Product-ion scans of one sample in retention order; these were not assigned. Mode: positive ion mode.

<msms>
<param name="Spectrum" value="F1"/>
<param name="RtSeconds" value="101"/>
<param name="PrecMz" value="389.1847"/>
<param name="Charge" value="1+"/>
<peak_mz>56.0263 81.0110 82.0188 103.0097 105.9976 108.0096 130.0111 135.9911 142.9943 157.0098</peak_mz>
<int>59 373 53 47 65 145 999 49 45 91</int>
</msms>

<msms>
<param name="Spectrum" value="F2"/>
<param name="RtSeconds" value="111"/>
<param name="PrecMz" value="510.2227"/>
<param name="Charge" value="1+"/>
<peak_mz>81.0356 91.0170 128.0070 129.0158 132.0262 147.0165 156.0131 161.0113 168.0113 171.0291</peak_mz>
<int>807 929 836 909 999 724 683 842 732 745</int>
</msms>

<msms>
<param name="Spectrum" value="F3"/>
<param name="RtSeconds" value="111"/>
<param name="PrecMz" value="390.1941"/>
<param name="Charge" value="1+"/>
<peak_mz>69.0152 77.0056 81.0112 82.0183 108.0089 109.0160 120.0066 130.0112 166.9998 182.0216</peak_mz>
<int>350 346 804 419 999 315 365 672 373 436</int>
</msms>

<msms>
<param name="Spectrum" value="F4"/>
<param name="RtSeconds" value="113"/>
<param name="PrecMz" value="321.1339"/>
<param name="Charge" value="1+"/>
<peak_mz>65.0291 77.0298 78.0348 91.0440 105.0563 115.0412 116.0493 128.0447 129.0563 130.0555</peak_mz>
<int>494 999 305 847 314 634 530 710 676 262</int>
</msms>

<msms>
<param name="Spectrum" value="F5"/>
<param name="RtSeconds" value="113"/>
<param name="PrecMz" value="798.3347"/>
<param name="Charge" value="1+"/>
<peak_mz>69.0258 161.0411 161.0780 167.0993 175.0542 175.0893 189.0289 245.0864 261.0465 289.0417</peak_mz>
<int>652 497 605 536 438 524 392 393 999 668</int>
</msms>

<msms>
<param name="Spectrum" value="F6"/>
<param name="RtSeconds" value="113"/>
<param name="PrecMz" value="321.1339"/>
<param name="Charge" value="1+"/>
<peak_mz>77.0297 91.0453 105.0602 115.0408 116.0471 127.0405 128.0464 129.0550 131.0354 145.0461</peak_mz>
<int>999 484 287 233 295 261 296 351 227 269</int>
</msms>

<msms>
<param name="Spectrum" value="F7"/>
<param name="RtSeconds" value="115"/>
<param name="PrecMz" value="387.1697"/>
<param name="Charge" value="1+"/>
<peak_mz>51.0167 69.0252 77.0294 79.0451 91.0423 93.0578 99.0317 103.0422 105.0576 106.0601</peak_mz>
<int>45 42 397 503 136 48 62 221 999 58</int>
</msms>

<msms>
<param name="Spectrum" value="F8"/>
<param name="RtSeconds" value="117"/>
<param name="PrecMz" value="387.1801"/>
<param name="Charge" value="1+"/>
<peak_mz>51.0158 55.0109 77.0289 78.0319 79.0466 91.0431 103.0427 104.0452 105.0575 106.0611</peak_mz>
<int>34 28 505 43 369 39 241 29 999 85</int>
</msms>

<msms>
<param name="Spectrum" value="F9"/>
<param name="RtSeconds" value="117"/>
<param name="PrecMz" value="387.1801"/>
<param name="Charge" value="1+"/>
<peak_mz>77.0296 78.0323 79.0450 80.0477 91.0445 103.0415 105.0580 106.0617 119.0351 163.0383</peak_mz>
<int>372 33 455 43 86 181 999 30 26 27</int>
</msms>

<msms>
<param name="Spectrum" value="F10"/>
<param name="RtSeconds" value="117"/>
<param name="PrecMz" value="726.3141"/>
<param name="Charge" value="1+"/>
<peak_mz>149.0422 161.0744 163.0427 177.0332 187.0892 251.0964 261.0459 262.0467 263.0598 289.0383</peak_mz>
<int>604 159 170 204 258 457 999 172 191 784</int>
</msms>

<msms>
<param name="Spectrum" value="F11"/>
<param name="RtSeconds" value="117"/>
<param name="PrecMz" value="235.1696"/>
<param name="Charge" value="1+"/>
<peak_mz>53.0334 65.0293 67.0457 77.0309 78.0343 79.0456 91.0448 105.0568 115.0436 117.0527</peak_mz>
<int>286 363 190 999 311 340 360 216 149 140</int>
</msms>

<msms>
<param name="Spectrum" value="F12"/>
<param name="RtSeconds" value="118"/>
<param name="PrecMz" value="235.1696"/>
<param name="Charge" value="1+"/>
<peak_mz>51.0017 53.0171 54.9934 65.0121 77.0066 78.0106 79.0198 91.0161 107.0041 115.0051</peak_mz>
<int>167 201 129 391 999 230 311 859 158 157</int>
</msms>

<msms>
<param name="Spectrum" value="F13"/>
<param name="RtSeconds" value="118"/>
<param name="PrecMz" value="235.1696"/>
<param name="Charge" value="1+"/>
<peak_mz>53.0163 55.0318 65.0122 67.0265 77.0062 79.0208 91.0167 103.0126 105.0266 115.0063</peak_mz>
<int>206 121 535 211 999 463 678 141 150 132</int>
</msms>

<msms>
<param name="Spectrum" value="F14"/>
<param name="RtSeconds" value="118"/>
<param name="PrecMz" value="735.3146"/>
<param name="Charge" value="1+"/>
<peak_mz>144.0221 161.0186 162.0232 174.0169 190.0068 198.0078 199.0122 214.0359 242.0164 260.0222</peak_mz>
<int>235 215 999 202 369 283 343 523 297 476</int>
</msms>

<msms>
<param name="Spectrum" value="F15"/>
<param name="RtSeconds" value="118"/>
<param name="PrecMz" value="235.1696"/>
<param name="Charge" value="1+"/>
<peak_mz>51.0024 53.0160 55.0310 65.0115 77.0067 79.0218 91.0173 107.0040 115.0060 129.0177</peak_mz>
<int>246 301 322 122 999 205 511 153 249 129</int>
</msms>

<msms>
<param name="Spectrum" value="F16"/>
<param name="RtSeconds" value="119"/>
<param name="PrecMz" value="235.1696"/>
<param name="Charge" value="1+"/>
<peak_mz>53.0162 55.0316 65.0116 67.0249 77.0068 79.0218 91.0162 103.0095 107.0036 115.0052</peak_mz>
<int>341 501 602 221 861 352 999 297 225 283</int>
</msms>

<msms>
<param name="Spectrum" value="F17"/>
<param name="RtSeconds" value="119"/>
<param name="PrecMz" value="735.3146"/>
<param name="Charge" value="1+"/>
<peak_mz>161.0157 162.0239 170.0276 188.0293 190.0084 199.0130 214.0343 232.0356 242.0154 260.0213</peak_mz>
<int>232 999 339 261 438 390 417 294 286 389</int>
</msms>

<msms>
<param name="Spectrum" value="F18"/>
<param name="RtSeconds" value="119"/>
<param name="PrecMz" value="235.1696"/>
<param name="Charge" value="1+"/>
<peak_mz>51.0152 65.0321 67.0451 77.0303 79.0449 91.0448 105.0577 107.0359 127.0392 128.0448</peak_mz>
<int>203 280 213 999 228 453 130 179 146 229</int>
</msms>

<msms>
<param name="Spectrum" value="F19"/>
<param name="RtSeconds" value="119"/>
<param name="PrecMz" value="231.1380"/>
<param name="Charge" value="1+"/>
<peak_mz>51.0173 53.0317 65.0313 77.0290 79.0442 91.0432 105.0568 115.0420 127.0433 128.0462</peak_mz>
<int>986 250 717 999 232 587 208 705 176 302</int>
</msms>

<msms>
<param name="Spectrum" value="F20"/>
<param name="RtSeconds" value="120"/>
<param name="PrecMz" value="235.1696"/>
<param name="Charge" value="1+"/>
<peak_mz>51.0311 55.0639 56.0655 65.0497 77.0529 79.0664 81.0852 91.0688 115.0707 116.0806</peak_mz>
<int>283 205 328 135 934 273 270 999 215 172</int>
</msms>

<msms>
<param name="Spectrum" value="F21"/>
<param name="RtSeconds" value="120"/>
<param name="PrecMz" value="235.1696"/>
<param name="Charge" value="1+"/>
<peak_mz>51.0323 65.0496 67.0644 77.0534 78.0555 79.0680 91.0714 115.0750 117.0858 128.0872</peak_mz>
<int>591 374 971 542 201 539 999 336 210 208</int>
</msms>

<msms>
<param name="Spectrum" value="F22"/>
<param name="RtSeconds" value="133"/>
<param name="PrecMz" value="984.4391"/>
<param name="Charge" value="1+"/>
<peak_mz>123.0797 189.0906 263.0895 287.1643 288.1664 289.0696 318.0764 334.0920 335.0978 403.1606</peak_mz>
<int>131 213 101 902 121 409 190 999 458 206</int>
</msms>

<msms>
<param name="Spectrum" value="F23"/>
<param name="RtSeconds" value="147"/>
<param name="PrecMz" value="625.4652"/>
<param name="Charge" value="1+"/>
<peak_mz>57.0350 69.0669 71.0469 91.0520 108.0846 109.0995 115.0887 163.0741 221.0995 525.1669</peak_mz>
<int>779 445 394 999 756 416 531 427 408 532</int>
</msms>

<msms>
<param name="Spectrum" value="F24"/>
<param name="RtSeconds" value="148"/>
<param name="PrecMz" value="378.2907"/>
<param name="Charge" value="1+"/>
<peak_mz>55.0311 93.0216 107.0161 119.0126 167.0073 168.0112 169.0222 183.0175 184.0250 195.0095</peak_mz>
<int>415 272 236 243 999 495 160 268 458 142</int>
</msms>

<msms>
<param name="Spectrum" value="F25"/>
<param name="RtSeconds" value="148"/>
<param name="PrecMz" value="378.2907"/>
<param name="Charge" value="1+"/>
<peak_mz>54.9948 91.9927 93.0012 107.0062 108.0094 116.9911 167.0367 168.0437 183.0631 184.0696</peak_mz>
<int>346 224 359 483 166 113 999 541 373 632</int>
</msms>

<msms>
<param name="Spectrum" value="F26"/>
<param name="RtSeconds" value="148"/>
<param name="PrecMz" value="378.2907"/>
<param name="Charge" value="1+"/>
<peak_mz>55.0329 65.0110 93.0190 107.0164 119.0126 167.0030 168.0107 169.0124 183.0165 184.0218</peak_mz>
<int>363 123 261 383 212 999 343 166 169 762</int>
</msms>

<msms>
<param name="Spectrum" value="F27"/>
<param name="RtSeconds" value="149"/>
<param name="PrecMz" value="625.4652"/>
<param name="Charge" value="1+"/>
<peak_mz>57.0784 67.0659 69.0817 124.0822 125.0448 150.1158 183.1199 184.1285 314.1659 517.3845</peak_mz>
<int>999 487 463 464 347 229 234 234 366 216</int>
</msms>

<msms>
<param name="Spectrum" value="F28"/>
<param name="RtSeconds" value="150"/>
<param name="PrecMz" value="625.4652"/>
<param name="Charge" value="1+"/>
<peak_mz>57.0782 59.0592 70.0777 74.0159 77.0537 87.0583 145.0898 159.1153 180.1095 240.1084</peak_mz>
<int>999 692 577 448 492 501 577 668 585 481</int>
</msms>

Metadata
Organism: Antarctic bacteria
Instrument: Agilent QTOF
Study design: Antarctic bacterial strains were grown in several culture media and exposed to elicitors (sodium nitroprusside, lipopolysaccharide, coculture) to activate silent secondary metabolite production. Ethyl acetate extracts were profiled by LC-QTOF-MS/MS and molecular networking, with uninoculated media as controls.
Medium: ISP2
Study: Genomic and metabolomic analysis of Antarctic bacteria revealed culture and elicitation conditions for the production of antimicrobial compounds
